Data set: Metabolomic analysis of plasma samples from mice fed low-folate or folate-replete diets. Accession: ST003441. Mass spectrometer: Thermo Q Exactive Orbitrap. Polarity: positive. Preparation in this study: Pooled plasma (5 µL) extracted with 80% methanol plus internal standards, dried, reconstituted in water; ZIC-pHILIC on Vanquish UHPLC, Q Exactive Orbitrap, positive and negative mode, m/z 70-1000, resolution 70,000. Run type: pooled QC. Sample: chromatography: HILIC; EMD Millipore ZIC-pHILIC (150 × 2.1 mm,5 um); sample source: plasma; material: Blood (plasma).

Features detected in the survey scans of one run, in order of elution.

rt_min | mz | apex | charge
4.15 | 225.123 | 1.0e5 | -
4.15 | 219.113 | 9.7e4 | -
4.17 | 262.201 | 1.7e5 | -
4.17 | 83.085 | 1.0e5 | -
4.19 | 227.103 | 1.3e5 | -
4.19 | 250.988 | 1.2e5 | -
4.19 | 165.055 | 1.1e5 | -
4.21 | 257.113 | 3.2e5 | -
4.21 | 246.073 | 1.3e5 | -
4.23 | 172.097 | 6.1e5 | -
4.25 | 112.051 | 3.8e5 | -
4.27 | 258.108 | 1.5e5 | -
4.29 | 115.123 | 2.2e5 | -
4.31 | 115.058 | 2.1e5 | -
4.31 | 431.097 | 1.6e5 | -
4.33 | 180.077 | 1.4e5 | -
4.35 | 126.066 | 1.0e6 | -
4.37 | 158.081 | 3.1e5 | -
4.37 | 212.179 | 1.6e5 | -
4.37 | 445.165 | 1.0e5 | -
4.39 | 242.113 | 1.1e5 | -
4.41 | 271.092 | 2.7e5 | -
4.41 | 112.076 | 1.3e5 | -
4.41 | 149.092 | 1.2e5 | -
4.43 | 85.076 | 7.6e5 | -
4.43 | 136.062 | 4.2e5 | -
4.43 | 212.085 | 4.2e5 | -
4.43 | 103.087 | 2.9e5 | -
4.43 | 164.092 | 2.9e5 | -
4.43 | 176.038 | 1.7e5 | -
4.43 | 229.191 | 1.2e5 | -
4.43 | 163.098 | 1.2e5 | -
4.45 | 251.047 | 1.1e5 | -
4.47 | 217.118 | 5.5e5 | 1
4.47 | 132.066 | 3.1e5 | -
4.47 | 176.029 | 2.0e5 | -
4.47 | 212.013 | 1.8e5 | -
4.47 | 189.123 | 1.1e5 | -
4.49 | 621.564 | 1.5e5 | -
4.49 | 192.102 | 1.3e5 | -
4.49 | 187.108 | 1.3e5 | -
4.49 | 87.399 | 1.2e5 | -
4.53 | 184.097 | 3.2e5 | -
4.55 | 115.087 | 6.3e5 | -
4.55 | 176.084 | 4.8e5 | -
4.55 | 139.042 | 2.4e5 | -
4.55 | 176.081 | 1.9e5 | -
4.55 | 203.091 | 1.4e5 | -
4.55 | 152.057 | 1.1e5 | -
4.57 | 242.100 | 5.6e5 | -
4.57 | 160.069 | 1.2e5 | -
4.57 | 100.112 | 9.6e4 | -
4.59 | 171.076 | 5.1e5 | -
4.59 | 210.134 | 2.9e5 | -
4.59 | 114.061 | 2.0e5 | -
4.59 | 218.149 | 1.0e5 | -
4.59 | 152.082 | 9.9e4 | -
4.61 | 198.074 | 6.8e5 | -
4.61 | 131.034 | 5.3e5 | -
4.61 | 177.089 | 2.9e5 | -
4.61 | 296.149 | 1.6e5 | -
4.61 | 199.108 | 1.5e5 | -
4.61 | 114.033 | 1.2e5 | -
4.61 | 222.122 | 1.1e5 | -
4.61 | 302.196 | 1.0e5 | -
4.63 | 202.107 | 4.7e5 | -
4.63 | 114.062 | 2.8e5 | -
4.63 | 186.076 | 2.3e5 | -
4.63 | 238.118 | 1.4e5 | -
4.63 | 138.103 | 1.2e5 | -
4.65 | 85.076 | 9.9e5 | -
4.65 | 112.087 | 8.1e5 | -
4.65 | 103.086 | 5.3e5 | -
4.65 | 114.070 | 4.0e5 | -
4.65 | 220.056 | 3.3e5 | -
4.65 | 85.028 | 2.8e5 | -
4.65 | 172.060 | 1.1e5 | -
4.65 | 92.045 | 1.0e5 | -
4.67 | 176.084 | 5.8e5 | -
4.67 | 136.048 | 3.0e5 | -
4.67 | 176.101 | 3.0e5 | -
4.67 | 86.071 | 2.2e5 | -
4.67 | 116.079 | 1.8e5 | -
4.67 | 292.065 | 1.6e5 | -
4.67 | 117.119 | 1.3e5 | -
4.67 | 254.069 | 1.2e5 | -
4.67 | 701.557 | 9.7e4 | -
4.69 | 227.125 | 6.9e5 | 1
4.69 | 139.067 | 1.5e5 | -
4.69 | 220.033 | 1.2e5 | -
4.69 | 434.334 | 1.2e5 | -
4.69 | 371.315 | 1.2e5 | -
4.69 | 305.947 | 1.1e5 | -
4.69 | 180.063 | 1.0e5 | -
4.69 | 91.971 | 1.0e5 | -
4.71 | 325.153 | 9.0e5 | 1
4.71 | 115.063 | 6.3e5 | -
4.71 | 129.104 | 5.0e5 | -
4.71 | 230.144 | 3.7e5 | -
4.71 | 118.082 | 3.5e5 | -
